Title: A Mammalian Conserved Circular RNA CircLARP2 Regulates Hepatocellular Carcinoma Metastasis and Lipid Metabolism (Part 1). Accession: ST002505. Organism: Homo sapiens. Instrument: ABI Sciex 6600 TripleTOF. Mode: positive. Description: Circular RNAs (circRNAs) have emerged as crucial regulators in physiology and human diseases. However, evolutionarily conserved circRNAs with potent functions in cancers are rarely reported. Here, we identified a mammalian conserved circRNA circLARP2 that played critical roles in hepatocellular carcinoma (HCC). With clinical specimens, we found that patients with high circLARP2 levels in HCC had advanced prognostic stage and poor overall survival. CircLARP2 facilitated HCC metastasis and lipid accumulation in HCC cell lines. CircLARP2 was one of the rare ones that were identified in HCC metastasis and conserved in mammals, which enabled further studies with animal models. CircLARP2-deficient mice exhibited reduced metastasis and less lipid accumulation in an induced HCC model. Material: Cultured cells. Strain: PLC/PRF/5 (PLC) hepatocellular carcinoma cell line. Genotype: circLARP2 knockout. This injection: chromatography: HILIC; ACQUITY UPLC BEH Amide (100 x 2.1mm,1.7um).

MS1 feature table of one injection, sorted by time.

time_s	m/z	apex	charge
825	645.541	1.2e7	1
825	863.695	1.1e7	1
825	920.708	6.4e6	1
825	635.499	4.1e6	1
825	1174.055	4.0e6	1
825	1200.066	2.4e6	-
825	664.456	2.0e6	-
825	784.620	1.9e7	1
825	892.674	1.3e7	1
825	341.304	8.2e6	1
825	614.571	6.6e6	1
825	1216.063	4.2e6	-
826	814.671	6.7e6	-
826	1435.224	4.5e6	-
826	1434.215	3.2e6	-
826	671.556	1.7e6	-
827	643.602	2.0e6	-
828	1685.381	4.9e6	1
828	1656.402	4.0e6	-
828	226.120	3.3e6	-
828	606.553	3.2e6	-
829	797.689	1.6e7	-
829	835.174	6.2e6	-
829	1643.383	2.9e6	-
829	1138.817	2.4e6	-
829	652.655	2.3e6	-
829	217.842	1.8e6	-
830	855.657	5.5e6	-
831	605.550	6.5e6	-
831	640.585	6.1e6	-
831	1659.371	4.5e6	1
831	367.320	4.2e6	-
831	1234.532	3.4e6	-
831	1243.521	3.1e6	-
831	879.700	2.2e6	-
832	894.694	1.2e7	1
832	631.564	6.9e6	1
832	1641.881	6.2e6	2
832	1242.015	4.4e6	2
832	842.660	3.6e6	-
832	1649.866	3.1e6	2
832	667.605	2.9e6	-
833	1652.373	9.7e6	-
833	1652.874	6.3e6	2
833	1655.383	2.1e6	-
833	853.652	2.3e7	1
833	1245.025	7.9e6	2
833	1460.229	3.6e6	1
833	641.591	1.9e6	-
833	564.543	1.6e6	-
834	645.542	1.1e7	1
834	339.289	9.1e6	1
834	892.674	6.0e6	-
834	778.606	5.7e6	1
834	790.667	5.3e6	1
834	666.603	5.3e6	-
834	810.679	3.4e6	-
834	803.671	3.0e6	-
834	774.635	2.7e6	-
834	1279.522	2.5e6	-
834	744.589	2.1e6	-
834	869.168	2.0e6	2
834	684.649	2.0e6	-
835	866.660	5.8e6	1
835	618.618	3.2e6	1
835	838.183	2.6e6	-
835	758.568	2.5e6	1
835	661.516	2.0e6	-
835	578.520	1.8e6	-
835	786.635	1.8e6	1
835	598.575	1.8e6	-
836	603.531	1.2e7	1
836	636.628	6.6e6	1
836	629.547	4.2e6	1
836	899.653	2.6e6	-
836	850.670	1.9e6	-
837	854.699	7.9e6	1
837	905.667	5.9e6	1
837	658.610	1.9e6	-
838	782.567	2.6e6	1
838	864.700	2.5e6	1
838	918.690	2.0e6	1
838	1172.801	1.9e6	1
838	687.531	1.8e6	1
838	996.730	1.7e6	1
838	1150.817	1.6e6	-
839	671.558	1.1e7	1
839	697.573	2.8e6	1
839	814.688	2.4e6	-
839	592.601	2.1e6	1
840	610.613	5.6e6	1
840	580.602	3.9e6	1
840	866.699	3.7e6	1
840	634.611	1.6e6	-
841	800.695	2.0e6	-
841	638.643	1.8e6	1
842	686.584	1.4e7	1
842	828.646	1.1e7	1
842	749.747	8.9e6	1
842	721.717	6.8e6	1
